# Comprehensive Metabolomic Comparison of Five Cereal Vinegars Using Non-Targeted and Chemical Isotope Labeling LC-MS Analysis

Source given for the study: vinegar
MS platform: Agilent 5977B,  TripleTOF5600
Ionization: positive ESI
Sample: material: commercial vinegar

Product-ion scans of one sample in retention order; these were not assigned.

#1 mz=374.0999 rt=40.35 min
strong (>30%): 270.0011 268.9968 252.9637
medium (5-30%): 73.0465 253.9759 74.0471 358.0722 288.0032
weak (<5%): 225.9387

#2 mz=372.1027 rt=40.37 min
strong (>30%): 267.9974 356.0698 251.9727 73.0487
medium (5-30%): 249.9940 267.0011 282.0464 250.9678 74.0482 222.9362 266.9832 129.0556 355.0904 101.0617

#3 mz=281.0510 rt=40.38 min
strong (>30%): 150.0252 281.0504 149.0216 239.8607 248.9869
medium (5-30%): 172.8621 132.9022 221.8530 198.8729 176.9799 77.0424 265.0222 203.0512 84.9630

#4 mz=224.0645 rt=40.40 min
strong (>30%): 208.0316 192.0000
medium (5-30%): 96.9385 137.9681 207.0250 163.9684 210.0143 119.9944 141.9319 190.9999 176.9720 165.9817 137.9588 84.9600

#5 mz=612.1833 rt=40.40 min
strong (>30%): 357.0648 355.0540 612.1874 223.0945 250.9660 221.0906 356.0712 355.0702
medium (5-30%): 268.9902 579.1025 402.9990 73.0525 283.0563 268.0054

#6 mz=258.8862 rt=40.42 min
strong (>30%): 143.8604 144.8686 55.9366 127.8645 171.8483 139.8644 173.8702 159.8544
medium (5-30%): 217.8642 171.8603 56.9440 72.9409 71.9340 146.0554

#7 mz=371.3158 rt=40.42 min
strong (>30%): 266.9977 250.9661 355.0710 73.0478
medium (5-30%): 248.9848 265.0221 281.0546 133.0135 178.9671 268.9805 207.0285 147.0647 222.9357 281.0387

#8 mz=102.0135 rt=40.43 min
strong (>30%): 60.9892 58.0673
medium (5-30%): 72.9339 56.9671 72.0804 74.1021 74.0930
weak (<5%): 78.9277 56.0483

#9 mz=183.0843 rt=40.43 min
strong (>30%): 56.9442 97.9690 55.9379
medium (5-30%): 96.9370 100.9331 72.9388 141.9569 115.0530 67.9354 51.9450 80.9731 77.0384
weak (<5%): 80.9928 128.0572

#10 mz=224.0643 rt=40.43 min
strong (>30%): 208.0314 192.0014
medium (5-30%): 137.9671 190.9993 67.9367 163.9704 83.9313 138.9667 97.9712 84.9597 134.0131 165.9770 133.9151 141.9411

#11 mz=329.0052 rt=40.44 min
strong (>30%): 98.9858
medium (5-30%): 80.9745 72.9374 143.8636
weak (<5%): 174.9897

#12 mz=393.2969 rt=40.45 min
strong (>30%): 149.0197 302.8132 258.8284 156.8906 151.0295
medium (5-30%): 150.0289 302.8377 168.0379

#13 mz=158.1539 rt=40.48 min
strong (>30%): 72.9884 116.9767 72.9404 60.9902
medium (5-30%): 143.0754 71.9338 142.0597 74.9329 115.0573 70.9457 84.9597 55.9371 112.1109 84.9376

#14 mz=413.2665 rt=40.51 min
strong (>30%): 413.2671
medium (5-30%): 301.1466
weak (<5%): 301.1270

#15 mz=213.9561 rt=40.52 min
strong (>30%): 128.9521 90.9049 131.9289 72.9366 100.9320 56.9449 84.9594 55.9381 77.0445
medium (5-30%): 172.0819 84.9650 132.9073 81.0715 113.9670

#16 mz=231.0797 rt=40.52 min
strong (>30%): 84.9615 55.9360 72.9378 143.9491 156.8853 156.8951 71.9284 89.9372
medium (5-30%): 112.9021 144.0176 56.9718 127.8775 143.9575 143.0699

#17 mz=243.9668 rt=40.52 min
strong (>30%): 84.9627 55.9370 156.9581 167.9585 133.9074
medium (5-30%): 199.9368 197.8748 101.9519 98.9509 156.8841 80.0544 134.8918 134.0964 202.8739

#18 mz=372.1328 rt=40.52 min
strong (>30%): 267.9988 356.0699 267.0009 251.9665 250.9707
medium (5-30%): 73.0487 282.0513 266.0208 249.9842 74.0490 281.0526 269.9839 208.0293 286.0045

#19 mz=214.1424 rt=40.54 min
strong (>30%): 90.9041 132.9079 72.9392 131.9306 55.9392
medium (5-30%): 122.0009 84.9615 128.9510 56.9443 56.9686 129.0000 114.9716 197.0931 110.0603

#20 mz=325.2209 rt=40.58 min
strong (>30%): 280.1040 162.8358 283.8261 242.7969 149.0254
medium (5-30%): 207.8490 150.0268 216.9632 208.9093 209.9213 201.0428 175.8827 265.0345 195.0560

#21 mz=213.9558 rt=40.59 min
strong (>30%): 90.9048 131.9298 72.9392 84.9603 55.9361 100.9296 113.9633 132.9000
medium (5-30%): 133.9089 150.9122 56.9432 77.0379 118.9180 197.0874

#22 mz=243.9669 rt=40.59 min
strong (>30%): 72.9390 167.9481 55.9391 185.9638 156.8906 55.9348 133.9043 99.9614 56.9463 214.0286 71.9296 169.8574
medium (5-30%): 198.0837 197.8738

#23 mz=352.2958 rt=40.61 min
strong (>30%): 282.1645 149.0263 162.8393 150.9014 212.0765 74.0996
medium (5-30%): 82.9908 55.9396

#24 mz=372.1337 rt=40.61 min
strong (>30%): 267.9992 356.0729 267.0002 251.9666
medium (5-30%): 73.0485 249.9907 250.9701 282.0522 223.9321 266.0249 355.1143 129.0543 281.0497 207.9968

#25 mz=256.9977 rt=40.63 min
strong (>30%): 215.8882 84.9620 181.0775 72.9397 141.9646 55.9404 55.9353 114.9491 133.9117 70.0671 113.9658 186.9655 123.8944 141.8696

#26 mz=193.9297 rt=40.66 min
strong (>30%): 135.0448 107.0487 77.0405
medium (5-30%): 58.0684 134.8941 55.9380 180.9168 79.0558 152.0627 51.0265 72.9387 152.8963 180.9026 166.0869

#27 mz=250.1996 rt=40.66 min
strong (>30%): 144.9150 188.9034 149.9075 190.9402 208.9049 134.9120 206.9234
medium (5-30%): 84.9617 118.9134 172.9371 100.9300 204.8860 142.9923 132.8998

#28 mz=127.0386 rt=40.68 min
strong (>30%): 53.9427 127.0373 59.9300 71.9325 84.9569 69.9338 57.9401 68.9449
medium (5-30%): 63.9413 72.9365 55.9380 53.0400 57.9353 85.9347

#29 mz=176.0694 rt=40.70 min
strong (>30%): 72.9396 55.9379 74.9316 158.0052 63.0036 81.0321
medium (5-30%): 71.9314 116.9934 116.9302 92.9042 117.9429 116.9779 72.9894 70.9609

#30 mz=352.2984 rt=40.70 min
strong (>30%): 282.1576 156.8922
medium (5-30%): 311.0688 71.0882 162.8345 82.9879 149.0228 143.8586 72.9434 294.7596
weak (<5%): 74.0954

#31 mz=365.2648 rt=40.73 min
strong (>30%): 264.8890 185.8861 283.1244 140.8865
medium (5-30%): 228.8941 86.0965 198.8988 131.0886 84.9656

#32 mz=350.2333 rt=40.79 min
strong (>30%): 72.0823 201.0400 279.0980 140.9170
medium (5-30%): 331.9451 172.8633 84.9604 232.0305 156.8851 130.9763 220.8513 208.8259 190.9195 254.9915

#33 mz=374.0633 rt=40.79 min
strong (>30%): 269.9945 358.0739 269.0030
medium (5-30%): 267.9958 252.9665 267.0184 251.9729 73.0469 253.9737 98.9850 74.0459 225.9358 115.0385 249.9908

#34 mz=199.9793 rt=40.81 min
strong (>30%): 72.9384 55.9378 128.9506 71.9301 117.9333 126.0911
medium (5-30%): 96.9588 89.9410 182.1161 56.9441 84.0809 122.9481 112.9564 140.9551

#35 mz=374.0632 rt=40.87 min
strong (>30%): 358.0636 269.9980 253.9705
medium (5-30%): 269.0102 315.8031 180.9585 206.0117 73.0481 251.9592 222.9302 258.8050 244.9510 358.0876 75.0496

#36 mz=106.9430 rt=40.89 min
strong (>30%): 65.0400 91.0562 77.0376 64.9785 72.9397 60.9898 51.0289
medium (5-30%): 53.0446 78.0403 55.9368 80.0581 71.9333 62.9836 51.0259

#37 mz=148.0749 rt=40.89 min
strong (>30%): 72.9369 55.9359 71.9321
medium (5-30%): 89.9432 60.9898 62.9861 88.9109 56.9352 88.9830 117.0532 105.9558 56.9678 88.9302 132.0751

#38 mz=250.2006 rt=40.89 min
strong (>30%): 149.9042 132.9043 188.9000 144.9166 162.9086 84.9612 190.9008 208.9161 190.9308
medium (5-30%): 134.9103 56.9471 208.8920 206.9182 132.9556

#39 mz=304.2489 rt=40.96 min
strong (>30%): 172.8617 143.8583
medium (5-30%): 128.8726 72.9383 144.8656 262.8567 190.8710 111.1184
weak (<5%): 174.8721 243.9718 55.9363 127.8633 168.9592 170.8723

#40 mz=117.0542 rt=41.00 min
strong (>30%): 72.9378 70.0666 71.9310 55.9376 61.0314 60.9887
medium (5-30%): 56.9671 57.0729 72.0458 56.9389 59.0509 67.9358 80.9505 71.0696

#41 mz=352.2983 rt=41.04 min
strong (>30%): 282.1489 282.1679 82.9901 149.0250 264.8403 246.8556 74.0640 162.8270 140.9893 172.8686 218.8638 311.1705
medium (5-30%): 74.0985 257.9067

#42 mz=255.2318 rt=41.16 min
strong (>30%): 132.9058 165.9023 100.9326 195.9113 149.9063 213.9533 55.9376 142.9440 56.9436 167.9967 150.9074
medium (5-30%): 161.0964 84.9593 172.8633

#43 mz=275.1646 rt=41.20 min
strong (>30%): 202.0507 233.9337 55.9391 90.9020 84.9607 200.8645
medium (5-30%): 126.9454 192.9366 201.0496 144.9180 182.9965 167.9488 159.9470 72.9429

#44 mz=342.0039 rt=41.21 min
strong (>30%): 200.9468 166.0762 324.0053 136.9932 301.1299 127.0111 301.0327 180.9606 266.0618 124.9674 236.8468 152.9607 170.9849 55.9393

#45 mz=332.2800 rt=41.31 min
strong (>30%): 207.0330 84.9616 98.9841 216.9641 314.0048 140.9137 172.8575 254.8740 128.8720 249.8342 230.9008 230.8600 215.9819
medium (5-30%): 212.0592

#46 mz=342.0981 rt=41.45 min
strong (>30%): 342.0984
medium (5-30%): 196.9861 180.9574 230.0408 84.9636 152.9680 312.0012 166.0777 265.9980 127.0053 114.9453 153.0717 252.0556 152.0631

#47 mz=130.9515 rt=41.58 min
strong (>30%): 72.9381 71.9313
medium (5-30%): 89.9409 55.9374 84.0460 77.0398 84.0825 56.9689
weak (<5%): 51.0272 84.9616 56.0528

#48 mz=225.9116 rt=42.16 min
strong (>30%): 210.0277 194.0000 192.9962
medium (5-30%): 192.0043 55.9370 208.0292 193.0072 180.0843 138.9694 165.9740 188.9771 105.0335 166.9413 143.9396

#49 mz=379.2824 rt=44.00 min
strong (>30%): 379.2849 204.9599
medium (5-30%): 248.9549 98.9858 168.8718 149.0238 248.9426
